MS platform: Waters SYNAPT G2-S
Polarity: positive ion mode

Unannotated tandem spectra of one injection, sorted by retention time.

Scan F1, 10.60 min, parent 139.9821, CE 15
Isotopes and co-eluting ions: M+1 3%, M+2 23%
139.0945	100
140.0521	68

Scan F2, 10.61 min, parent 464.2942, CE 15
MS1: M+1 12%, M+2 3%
94.0692	11
105.0624	16
107.0792	14
121.0957	12
142.0701	21
145.0941	9
150.1320	14
155.0806	13
159.1103	22
183.1118	11
190.1295	13
203.1385	20
209.0666	20
212.9646	10
225.1563	18
229.1505	15
232.1722	41
239.1757	15
242.1572	23
247.1544	12
253.1382	11
261.0612	14
293.2256	14
300.1242	14
302.1381	28
311.2719	15
320.9412	11
321.1543	16
321.2573	56
322.2576	17
327.0354	10
339.2680	96
340.2738	9
342.2483	12
425.2738	14
464.2940	100

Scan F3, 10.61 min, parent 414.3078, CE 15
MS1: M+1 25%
81.0641	37
91.0466	69
91.0682	47
93.0616	31
107.0770	23
108.0486	21
121.0958	18
124.8941	18
129.0588	18
133.0951	20
149.1253	45
156.8877	33
158.0761	25
159.1110	48
163.1031	35
169.0658	27
169.0991	35
171.1099	19
186.1299	20
187.1438	63
200.1456	25
213.1603	23
215.1757	39
216.0893	20
217.1868	35
233.1499	34
238.9070	36
265.1497	19
265.1942	17
267.0167	25
292.2196	20
332.2219	25
335.1649	19
339.2670	34
340.2780	20
414.3068	100

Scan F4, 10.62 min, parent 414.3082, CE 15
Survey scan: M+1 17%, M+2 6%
57.9709	14
79.0464	17
104.0550	15
105.0658	12
118.0698	8
119.0799	100
127.8735	10
129.0646	23
133.0982	20
137.1280	10
145.0956	13
157.0951	16
170.1051	9
170.8642	9
191.1401	10
201.1591	14
208.1227	12
215.1770	22
221.7990	17
238.1423	18
247.1062	12
265.0576	9
267.2144	11
270.2990	10
299.2665	11
321.2594	22
322.1849	13
337.3334	21
339.2665	16
363.7760	10
373.2470	20
382.8404	9
384.3432	17
403.9021	9
407.2683	10
414.3098	22

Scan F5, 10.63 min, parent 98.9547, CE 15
51.6008	29
65.8769	100
80.2960	57
80.9673	28
87.2578	26

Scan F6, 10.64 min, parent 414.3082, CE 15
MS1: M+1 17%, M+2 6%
91.0469	20
103.0459	5
119.0790	100
120.0816	12
186.1282	7
321.2578	8
322.2662	4
401.2242	5

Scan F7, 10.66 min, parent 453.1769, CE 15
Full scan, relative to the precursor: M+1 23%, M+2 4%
164.9817	1
170.1986	1
170.2134	1
209.0204	1
209.0885	3
217.0945	2
235.2195	3
245.7815	2
246.2515	1
246.9072	1
247.8911	1
256.9044	1
258.9276	1
259.8168	2
264.2998	2
287.1528	3
308.7771	1
312.7859	1
327.0217	2
331.2705	1
352.7659	1
360.2899	2
372.2507	1
373.6670	1
374.3624	1
374.7195	1
382.1013	4
410.7603	1
411.2296	1
413.2687	1
414.0758	3
419.1519	1
422.3016	1
429.6507	1
433.1653	6
453.1797	100

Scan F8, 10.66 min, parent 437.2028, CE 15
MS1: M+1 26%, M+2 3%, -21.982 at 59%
171.1155	1
213.0398	1
225.1629	2
241.1958	2
262.7854	1
288.0460	1
291.7855	1
316.8391	1
317.6973	1
339.0181	1
366.2576	1
367.2036	1
394.8500	1
415.4695	1
431.9956	1
437.2022	100

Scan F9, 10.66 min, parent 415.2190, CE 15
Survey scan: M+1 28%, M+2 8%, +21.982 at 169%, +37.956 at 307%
91.0473	5
117.0631	5
119.0793	100
120.0837	14

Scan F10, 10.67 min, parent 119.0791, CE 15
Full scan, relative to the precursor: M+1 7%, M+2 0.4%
93.0627	100
109.9745	80

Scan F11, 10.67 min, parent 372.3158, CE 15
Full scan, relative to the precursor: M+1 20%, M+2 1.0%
81.0641	1
85.0216	29
95.0788	1
137.0032	2
144.0952	7
195.0250	2
196.0224	2
211.2039	2
229.2125	3
255.2283	3
255.2387	3
268.2627	4
269.2684	2
273.1820	1
313.2405	11
314.2450	2
336.9998	1
372.3163	100

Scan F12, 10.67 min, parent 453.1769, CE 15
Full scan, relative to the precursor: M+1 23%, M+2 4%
174.9828	2
198.0370	2
236.7973	1
242.8878	2
242.9033	1
246.8899	2
262.7652	1
263.2402	3
280.7662	2
282.7778	1
295.1432	2
320.1077	3
327.0194	2
334.2892	2
349.6667	3
351.1366	2
353.8120	1
363.1123	1
395.1902	2
397.2023	1
400.8210	2
407.1687	1
413.2693	2
416.1283	1
434.2409	1
446.1594	2
450.7561	4
453.1768	100

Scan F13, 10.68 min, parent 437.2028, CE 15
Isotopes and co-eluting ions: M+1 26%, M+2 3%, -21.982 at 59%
85.0216	1
89.0522	1
138.9785	1
193.0574	1
199.1582	1
206.1576	1
237.9670	1
269.1061	1
273.9403	1
277.8913	1
292.7608	1
300.0911	1
303.1203	2
304.1318	1
330.3271	2
330.7888	1
352.2719	1
354.1741	1
387.0635	1
415.1943	1
418.7414	1
437.2022	100

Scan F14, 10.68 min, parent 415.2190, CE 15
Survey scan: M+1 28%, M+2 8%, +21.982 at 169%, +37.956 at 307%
91.0454	9
119.0795	100
120.0807	7
120.0850	10
135.0767	4
177.1202	4
322.2641	5

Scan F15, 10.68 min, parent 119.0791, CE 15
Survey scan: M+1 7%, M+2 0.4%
86.5963	100
119.0805	44

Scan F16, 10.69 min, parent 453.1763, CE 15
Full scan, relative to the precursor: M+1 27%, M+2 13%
79.9591	2
116.8683	1
143.0810	5
156.8691	2
173.0709	3
191.0337	1
209.1609	4
214.9277	2
223.0911	3
232.2031	2
244.0663	1
249.1975	1
265.0804	2
277.0867	2
278.9394	5
282.0162	3
282.9202	3
283.1115	3
291.0472	2
314.1527	2
314.7676	2
326.8814	4
330.8289	2
348.7026	1
351.0964	1
372.0233	2
381.4409	4
406.2210	3
414.2751	5
416.4453	1
419.6898	7
430.1616	2
433.4714	3
444.1102	2
445.9840	3
453.1790	100

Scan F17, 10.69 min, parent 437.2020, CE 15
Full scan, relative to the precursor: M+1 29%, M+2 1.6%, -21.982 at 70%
150.9774	1
163.1415	1
178.9594	1
203.8494	1
215.0334	1
225.9259	1
231.0985	1
249.1486	3
267.8032	2
270.3326	2
275.7811	1
283.2102	1
287.8174	2
291.2794	1
295.3149	2
302.8491	2
303.1403	2
315.1608	1
374.1300	1
395.1389	1
399.1485	1
407.2812	1
411.1110	1
413.1070	3
420.3080	1
437.2010	100

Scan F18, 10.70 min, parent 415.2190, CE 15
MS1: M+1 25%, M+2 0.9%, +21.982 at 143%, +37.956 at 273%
91.0472	12
93.0646	5
117.0643	10
119.0782	100
120.0820	8
134.1000	5
159.1110	5
161.1286	4
211.1474	5
229.1923	7
257.0268	5
317.0158	5
321.2580	11
339.2707	6
415.2149	6

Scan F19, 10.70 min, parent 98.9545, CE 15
69.3999	100

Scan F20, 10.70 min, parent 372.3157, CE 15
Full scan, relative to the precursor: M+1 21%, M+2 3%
57.0245	2
60.0738	2
75.0190	2
85.0220	38
123.1114	4
129.0702	2
144.0954	5
145.1019	3
179.0318	2
186.1304	2
195.0247	2
224.0786	2
237.0727	2
255.2332	6
257.2396	2
268.2656	8
269.2626	3
269.2682	6
313.2363	9
313.2441	5
314.2445	5
321.1884	2
372.3166	100

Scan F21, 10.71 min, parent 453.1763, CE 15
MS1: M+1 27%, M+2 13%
84.0805	3
179.9101	8
180.1685	9
233.1299	3
237.0205	10
259.8211	4
269.1078	3
289.9671	8
292.1353	9
316.1665	7
316.2886	3
322.6687	4
413.2752	19
414.2714	4
425.2740	10
434.2752	14
453.1749	100

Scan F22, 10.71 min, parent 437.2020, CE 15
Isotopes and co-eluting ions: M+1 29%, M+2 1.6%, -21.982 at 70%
89.0550	1
153.8802	2
154.0065	1
180.9586	3
187.0229	1
197.7970	2
227.0791	5
227.2121	2
243.9341	1
263.0133	1
289.0671	2
295.0022	3
295.0622	2
305.0460	2
335.1927	4
344.0865	2
350.1806	1
357.8526	2
363.9848	3
378.1318	2
380.9636	2
407.1807	2
407.1909	1
429.7344	3
437.2019	100

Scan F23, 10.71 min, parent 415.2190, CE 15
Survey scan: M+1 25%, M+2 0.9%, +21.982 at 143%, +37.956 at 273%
83.0434	5
91.0472	9
117.0617	4
119.0798	100
120.0830	10
121.0962	5
163.1067	5
252.1571	4
321.2626	5
394.4179	4

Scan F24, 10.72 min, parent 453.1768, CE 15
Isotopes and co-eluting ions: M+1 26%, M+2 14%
126.0516	8
128.9795	8
166.9691	8
167.8152	10
192.9913	25
230.8628	19
261.0457	10
271.8153	8
276.9025	7
278.9052	9
281.0547	10
291.0264	7
293.1039	9
305.9227	11
307.8866	19
308.2888	13
317.9802	9
319.8733	9
320.0963	25
329.8069	10
330.8864	7
339.0010	9
348.1237	33
351.1680	13
356.0631	33
368.1028	17
388.9266	7
391.3778	19
392.4214	6
400.6974	7
412.1122	12
413.3237	22
414.2815	9
424.6515	6
444.8260	12
453.1753	100

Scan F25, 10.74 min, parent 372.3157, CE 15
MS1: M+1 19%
85.0216	44
108.0604	4
111.0363	4
114.8924	7
118.9913	5
119.0780	30
135.8904	10
141.0647	6
145.0618	10
171.1126	4
179.0306	8
183.1153	6
195.0254	12
196.0220	6
203.1053	6
207.1109	8
209.1259	3
211.7924	4
212.8441	6
219.0650	3
221.0800	4
243.1401	4
255.0614	4
255.2295	10
268.2605	8
275.1943	6
295.0961	5
313.2396	24
314.2405	10
319.2403	5
332.8578	4
355.2613	7
355.2686	11
356.2823	4
372.3105	76
372.3188	100

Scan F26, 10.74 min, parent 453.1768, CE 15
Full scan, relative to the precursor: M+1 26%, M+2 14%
93.0480	42
131.0768	48
174.0708	27
177.9216	27
189.0746	25
193.7989	61
194.2413	38
196.0627	29
230.0961	57
236.8091	27
246.0080	30
257.3215	84
298.7797	52
322.1486	50
331.1167	100
373.7926	36
411.0862	30
415.3287	25
420.4908	45
453.1784	91

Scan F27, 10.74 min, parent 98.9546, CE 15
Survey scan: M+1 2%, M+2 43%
63.0868	100

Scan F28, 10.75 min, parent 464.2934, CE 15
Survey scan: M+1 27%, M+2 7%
56.9577	46
85.0573	33
122.0960	59
126.0177	64
128.0131	36
133.0958	77
135.1124	38
149.1270	42
155.0787	53
161.1298	52
163.1449	62
165.1269	38
173.1272	43
177.1599	37
177.9415	76
185.1281	63
201.1620	27
211.1447	35
218.0278	36
218.1574	38
229.0528	36
229.1564	49
235.0353	38
240.1774	65
248.0967	38
273.2112	31
295.2396	48
307.0094	29
314.1412	91
321.2599	28
337.2614	37
339.2707	29
370.2020	63
378.3824	31
410.3520	100
464.2918	69

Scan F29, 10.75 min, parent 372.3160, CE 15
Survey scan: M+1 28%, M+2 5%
57.0609	15
80.0391	16
81.0336	15
85.0221	97
86.0276	12
103.0437	12
104.0713	14
118.9918	15
144.0967	27
171.1099	15
179.0264	15
185.1350	19
187.0036	16
197.0403	41
198.0524	29
204.1210	19
209.0658	19
214.1255	17
218.1505	13
226.8365	15
255.0594	14
263.2774	21
268.2600	38
275.1721	18
289.2418	12
296.2459	12
303.7154	14
312.2028	13
313.2317	13
313.2387	19
313.2506	16
332.1024	15
343.8506	19
356.2667	17
357.8940	24
372.3153	100

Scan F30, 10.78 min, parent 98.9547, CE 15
53.8269	100

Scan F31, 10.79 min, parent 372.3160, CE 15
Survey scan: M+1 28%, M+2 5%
75.0181	22
76.9979	44
81.0602	24
82.0665	20
85.0211	41
95.0767	21
105.0650	30
118.9888	24
118.9928	25
135.9840	18
156.0872	27
162.1309	31
174.0756	33
179.0307	63
182.1004	18
183.1121	20
185.1304	100
194.1932	23
195.0251	57
197.0372	37
209.1310	27
211.1094	25
229.1590	20
232.1398	17
239.1758	27
255.2318	50
261.1908	88
269.2729	20
292.2127	20
319.2485	20
321.0172	20
355.2650	25
355.2733	65
356.1800	25
356.2668	28
356.2749	42

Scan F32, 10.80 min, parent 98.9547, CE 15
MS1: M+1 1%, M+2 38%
62.9090	81
71.0852	100
81.0458	25
87.9977	45

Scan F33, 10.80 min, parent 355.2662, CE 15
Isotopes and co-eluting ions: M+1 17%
77.0317	26
93.0634	36
105.0638	100
109.0579	96
111.0746	30
117.0603	62
119.0808	39
129.0614	21
129.0663	30
133.0938	23
134.0222	22
135.1117	58
144.0828	45
145.0945	23
159.9254	31
163.1065	30
164.8687	81
187.1443	97
196.0306	64
199.1090	43
202.0809	33
212.1499	42
214.1656	21
223.0950	21
227.8077	48
230.1593	31
241.0485	35
246.1579	29
254.2491	25
254.8669	26
267.1649	59
284.0316	42
289.1981	36
291.7155	28
297.2667	39
355.2656	41

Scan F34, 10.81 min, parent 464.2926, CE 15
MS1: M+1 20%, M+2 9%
95.0810	14
109.0060	16
126.0161	39
133.0918	18
134.0987	12
135.0744	17
143.0771	16
143.0824	18
156.8884	23
159.1120	26
175.1052	30
191.1750	18
203.1667	11
208.0584	14
211.1443	24
217.1531	11
222.0808	11
225.1577	26
234.0806	32
239.8643	14
281.1143	15
285.2628	22
334.1763	19
335.2088	12
340.2776	17
351.2022	18
360.2130	11
381.0955	20
382.2184	11
395.7863	14
406.3512	32
422.3113	44
424.2562	17
444.2317	16
450.2037	14
464.2956	100

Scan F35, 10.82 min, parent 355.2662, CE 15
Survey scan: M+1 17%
80.0514	20
105.0583	34
105.0638	46
107.0807	42
119.0790	27
121.0935	31
133.0941	32
133.1286	24
135.1100	35
137.1270	64
145.0989	34
147.1099	63
155.0916	27
159.1133	41
162.1290	22
167.1026	34
169.1173	28
173.1270	53
180.1042	41
183.1113	27
186.1364	23
187.1429	54
188.1447	32
190.8265	26
195.0251	34
201.1632	70
201.8549	26
204.1785	33
215.1765	41
229.1582	24
255.1629	33
275.2011	24
295.2015	23
298.0926	19
301.2190	33
355.2639	100

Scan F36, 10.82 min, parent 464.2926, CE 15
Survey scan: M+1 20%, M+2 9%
91.0506	53
107.0792	87
109.0577	45
109.0940	75
123.0713	51
126.0153	58
133.0593	43
135.1103	58
146.0995	51
149.1281	88
161.1273	61
171.1115	40
172.1168	63
173.0969	48
177.1246	48
185.1209	36
198.2088	63
199.1426	98
208.0597	46
211.0141	41
215.1394	36
215.1751	88
226.1697	40
229.1526	100
234.0766	35
235.0246	42
236.0866	59
285.8892	71
289.1271	42
356.1925	39
383.3187	47
407.1846	84
407.3697	55
410.3526	51
423.1899	47
438.1789	69

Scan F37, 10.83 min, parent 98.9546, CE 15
67.3332	100
76.6676	48

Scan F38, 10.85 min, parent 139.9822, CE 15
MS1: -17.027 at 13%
98.9523	100

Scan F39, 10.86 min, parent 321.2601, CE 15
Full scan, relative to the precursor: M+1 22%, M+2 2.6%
67.0468	4
81.0614	3
91.0476	10
105.0638	8
129.0637	5
131.0789	9
141.0642	3
142.0722	4
143.0779	4
144.0808	5
145.0942	9
155.0814	10
159.1116	8
166.0727	8
169.0945	13
173.1279	7
174.1301	5
181.0967	9
183.1161	7
184.1226	5
185.1297	10
194.1104	5
195.1136	6
197.1266	5
211.1449	18
212.1459	5
213.1623	7
225.1605	8
228.1827	5
237.1600	5
265.1932	7
280.2137	5
280.2210	5
291.2084	3
300.8229	3
321.2604	100

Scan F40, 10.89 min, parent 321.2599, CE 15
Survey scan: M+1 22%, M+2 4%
77.0306	3
91.0486	5
93.0613	3
105.0625	5
107.0779	6
129.0654	4
133.0969	4
141.0640	3
142.0727	5
143.0796	6
153.0646	5
157.0962	6
159.1119	11
167.0775	4
169.0959	15
170.1016	3
181.0951	4
183.1095	4
189.1624	4
195.1128	6
209.1292	4
211.1439	17
223.1472	5
225.1642	3
227.1793	11
237.1595	5
237.1643	4
247.0240	3
251.1745	4
265.1959	9
276.0835	4
279.2094	11
283.0936	3
283.1000	4
291.2192	4
321.2590	100
